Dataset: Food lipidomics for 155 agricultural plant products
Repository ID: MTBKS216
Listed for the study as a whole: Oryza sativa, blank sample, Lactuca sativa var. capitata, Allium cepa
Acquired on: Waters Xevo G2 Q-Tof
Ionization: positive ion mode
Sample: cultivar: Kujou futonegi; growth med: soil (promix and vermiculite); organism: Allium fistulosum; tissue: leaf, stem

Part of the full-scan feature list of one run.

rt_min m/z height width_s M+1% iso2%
1.47 330.3016 3.1e2 7 - -
1.48 207.1550 4.5e2 5 - -
1.48 146.9819 3.8e2 5 - -
1.48 267.0050 2.8e2 5 - -
1.49 298.2731 1.2e3 4 - -
1.49 299.2779 4.2e2 3 - -
1.50 353.2696 1.5e3 5 22 -
1.50 280.2649 7.4e2 7 - -
1.51 149.0234 6.2e2 3 - -
1.51 263.2369 4.8e2 5 - -
1.51 533.3508 3.8e2 3 - -
1.52 583.4092 6.4e2 4 - -
1.52 190.9565 6.3e2 2 - -
1.52 537.3120 4.3e2 5 - -
1.54 188.9599 9.5e2 10 - -
1.54 583.4247 7.7e2 2 - -
1.54 600.4228 3.0e2 2 - -
1.55 316.2789 4.4e2 5 - -
1.55 583.3937 4.0e2 2 - -
1.57 298.2766 9.4e2 5 - -
1.57 144.9900 4.4e2 3 - -
1.57 266.9943 3.6e2 5 - -
1.57 199.1725 3.4e2 5 - -
1.58 601.4249 1.0e3 5 27 -
1.59 583.4158 1.2e3 6 49 24
1.59 618.4214 3.5e2 10 - -
1.59 344.2756 2.9e2 3 - -
1.60 583.4099 1.3e3 4 - -
1.61 113.0443 3.2e2 2 - -
1.62 337.2683 7.9e2 4 - -
1.62 241.2016 2.7e2 6 - -
1.62 480.3041 4.9e2 4 - -
1.62 328.2866 4.3e2 6 - -
1.62 157.0130 2.8e2 1 - -
1.63 403.2316 8.9e2 4 40 -
1.63 342.2912 7.3e2 3 - -
1.63 319.2953 3.1e2 2 - -
1.63 404.2455 2.9e2 2 - -
1.63 361.2188 2.8e2 2 - -
1.64 284.3297 2.9e2 4 - -
